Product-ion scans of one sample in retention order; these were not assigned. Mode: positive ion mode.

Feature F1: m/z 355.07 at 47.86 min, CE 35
266.97:100 284.92:14 337.10:4 338.98:6

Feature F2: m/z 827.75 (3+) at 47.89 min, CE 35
436.40:26 498.26:12 510.34:13 511.72:17 575.82:7 581.29:14 631.14:8 640.00:22 696.62:11 728.52:16 777.90:14 871.48:7 877.63:59 951.27:67 986.73:100 1022.42:19 1043.34:56 1090.75:13 1099.85:59 1149.33:30 1203.55:9 1459.76:9

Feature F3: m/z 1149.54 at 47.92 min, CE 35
409.28:21 559.96:8 567.29:10 610.27:10 680.84:10 684.35:9 701.57:7 741.37:10 814.17:8 814.79:8 871.38:8 886.50:8 944.42:9 957.45:11 961.44:13 1022.48:11 1107.68:8 1114.53:35 1128.37:10 1130.92:17 1131.71:37 1132.62:100

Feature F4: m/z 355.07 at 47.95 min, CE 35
266.99:100 285.08:13 337.11:5

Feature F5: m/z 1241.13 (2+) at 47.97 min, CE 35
799.57:16 871.48:44 1004.53:14 1022.48:100 1090.55:33 1091.55:11 1133.49:23 1150.71:11 1184.27:10 1203.56:30 1206.56:13 1222.56:12 1223.72:17 1260.97:12 1261.70:18 1292.98:11 1331.63:14 1391.61:30 1459.76:87 1610.65:17 1901.14:10 1984.97:12

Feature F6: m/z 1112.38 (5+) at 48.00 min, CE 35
779.55:31 932.64:31 951.37:30 959.11:76 1053.12:56 1053.74:48 1054.43:34 1143.45:37 1171.30:61 1196.90:73 1201.65:78 1202.46:33 1220.53:40 1224.82:83 1225.57:100 1253.75:39 1258.79:32 1282.02:48 1296.91:31 1343.89:33 1437.74:44 1438.66:44

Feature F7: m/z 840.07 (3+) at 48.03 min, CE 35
526.22:17 574.70:15 764.39:31 785.43:31 796.68:100 797.30:25 811.14:20 867.52:17 898.51:28 965.90:15 1030.34:43 1049.51:16 1065.54:19 1066.32:28 1140.63:29 1141.68:16 1145.60:20 1146.35:40 1166.41:18 1194.47:43 1195.32:21 1253.70:19

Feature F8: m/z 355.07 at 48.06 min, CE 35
267.00:100 284.89:16 336.91:6

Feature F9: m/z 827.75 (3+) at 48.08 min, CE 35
436.36:23 498.37:18 510.31:16 511.91:19 581.59:19 640.25:34 728.45:20 777.91:14 809.58:17 810.19:25 877.78:65 951.24:87 952.05:24 986.77:100 987.75:34 1022.36:15 1043.47:79 1091.71:17 1099.89:51 1100.64:17 1149.53:46 1203.35:16

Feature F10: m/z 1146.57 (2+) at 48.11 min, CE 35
495.28:75 594.43:30 704.34:26 808.46:45 907.58:71 1092.27:28 1099.75:26 1103.27:32 1128.21:95 1129.20:79 1158.84:26 1200.64:25 1267.71:91 1352.95:26 1414.69:53 1466.49:24 1501.77:63 1588.83:100 1599.73:25 1702.08:28 1789.05:58 1798.06:30

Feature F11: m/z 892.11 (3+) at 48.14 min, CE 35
652.87:100 711.50:54 785.45:75 848.35:30 860.49:26 874.20:47 875.36:32 954.61:26 1023.42:38 1026.59:53 1066.74:30 1123.52:44 1140.55:100 1141.72:51 1200.43:67 1205.63:36 1253.66:59 1254.70:26 1264.93:67 1265.91:36 1322.85:47 1421.81:27

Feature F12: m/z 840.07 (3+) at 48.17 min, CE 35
413.22:14 526.40:12 574.55:13 764.46:21 785.47:24 796.83:100 811.07:17 867.71:16 898.51:16 908.37:10 965.91:17 1030.36:24 1049.42:15 1065.82:31 1140.66:26 1141.67:16 1145.92:37 1146.85:11 1166.42:13 1194.44:38 1195.21:16 1253.77:14

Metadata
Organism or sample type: Homo sapiens
Mass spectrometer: Thermo LTQ XL
Sample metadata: treatment: exercise on treadmill; method: gel loaded with 2ug_Protein; material: sweat; fraction: gel slice C; chromatography: Reversed phase; Easy-Spray PepMap 50µm x 150µm, 100Å, 2µm
Data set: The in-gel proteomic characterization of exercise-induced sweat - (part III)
